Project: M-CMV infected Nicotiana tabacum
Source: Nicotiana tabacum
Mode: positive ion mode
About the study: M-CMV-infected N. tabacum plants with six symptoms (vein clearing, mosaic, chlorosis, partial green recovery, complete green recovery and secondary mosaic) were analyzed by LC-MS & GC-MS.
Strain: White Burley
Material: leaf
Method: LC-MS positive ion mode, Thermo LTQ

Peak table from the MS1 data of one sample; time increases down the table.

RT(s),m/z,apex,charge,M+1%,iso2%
107,209.1,6.4e4,-,-,-
107,276.2,2.3e4,-,-,-
107,237.0,6.5e4,-,-,-
107,236.3,4.2e4,-,-,-
107,318.2,3.1e4,-,-,-
107,150.1,3.1e4,-,-,-
107,365.3,1.4e4,-,-,-
108,455.4,3.7e4,1,23,-
108,292.9,1.6e4,-,-,-
108,317.3,2.7e4,-,-,-
108,158.2,1.4e4,-,-,-
109,403.7,7.5e4,1,19,-
109,439.0,5.1e4,-,-,-
109,128.1,3.0e4,-,-,-
109,224.1,2.2e4,-,-,-
109,461.0,2.2e4,-,-,-
109,441.0,1.7e4,-,-,-
109,406.3,1.4e4,-,-,-
109,242.1,5.5e4,-,-,-
109,190.1,4.6e4,-,-,-
109,307.2,3.0e4,1,33,-
109,319.1,2.0e4,-,-,-
109,277.1,1.5e4,-,-,-
109,184.1,4.3e4,-,-,-
109,114.1,4.1e4,-,-,-
109,295.9,3.7e4,-,-,-
109,208.1,2.8e4,-,-,-
109,82.3,1.8e4,-,-,-
109,390.4,1.5e4,-,-,-
110,286.2,7.0e4,-,-,-
110,404.2,2.2e4,-,-,-
110,291.2,1.6e4,-,-,-
110,202.1,4.1e4,-,-,-
110,200.2,4.0e4,-,-,-
110,374.2,3.6e4,-,-,-
110,335.2,2.9e4,-,-,-
111,386.3,1.8e4,-,-,-
111,192.1,1.7e4,-,-,-
111,232.1,1.6e4,-,-,-
111,336.3,1.4e4,-,-,-
111,122.0,1.9e4,-,-,-
111,645.6,1.5e4,1,36,-
112,419.6,1.3e4,-,-,-
112,282.2,6.3e4,1,24,-
112,85.1,2.8e4,-,-,-
112,243.1,2.7e4,-,-,-
112,177.1,1.7e4,-,-,-
112,411.1,1.5e4,1,43,-
112,322.4,1.4e4,-,-,-
113,298.2,5.9e4,1,20,-
113,303.4,4.1e4,-,-,-
113,281.2,3.9e4,-,-,-
113,333.4,3.4e4,-,-,-
113,187.1,2.7e4,-,-,-
113,334.3,1.8e4,-,-,-
113,745.6,1.5e4,-,-,-
113,219.1,5.4e4,-,-,-
113,382.3,1.9e4,-,-,-
113,301.3,1.5e4,-,-,-
113,248.2,1.4e4,-,-,-
113,308.2,1.4e4,-,-,-
113,452.1,4.1e4,1,44,-
113,284.1,2.9e4,-,-,-
114,295.2,3.5e4,-,-,-
114,435.1,3.3e4,-,-,-
114,246.1,2.4e4,-,-,-
114,262.2,2.2e4,-,-,-
114,249.1,2.0e4,-,-,-
114,434.0,1.6e4,-,-,-
114,481.5,1.4e4,1,44,-
114,258.1,1.8e4,-,-,-
114,789.7,1.7e4,-,-,-
114,564.1,1.5e4,1,41,-
115,195.2,7.3e4,-,-,-
115,342.2,4.2e4,-,-,-
115,194.1,4.0e4,-,-,-
115,305.2,2.4e4,-,-,-
115,446.3,2.1e4,-,-,-
115,451.1,1.8e4,-,-,-
115,193.1,1.7e4,-,-,-
115,450.0,1.7e4,-,-,-
115,742.1,1.6e4,-,-,-
115,257.1,1.5e4,-,-,-
115,447.2,1.5e4,-,-,-
115,460.4,1.3e4,-,-,-
115,445.1,1.3e4,-,-,-
115,485.6,3.9e4,1,26,20
115,170.3,3.9e4,-,-,-
115,247.2,2.4e4,-,-,-
115,260.2,1.8e4,-,-,-
115,341.2,1.7e4,-,-,-
115,82.3,1.7e4,-,-,-
115,521.3,1.4e4,-,-,-
115,339.1,4.2e4,-,-,-
115,338.0,3.5e4,-,-,-
115,337.1,2.9e4,-,-,-
115,208.2,2.4e4,-,-,-
115,340.2,1.7e4,-,-,-
115,336.1,1.7e4,-,-,-
116,332.0,6.3e4,-,-,-
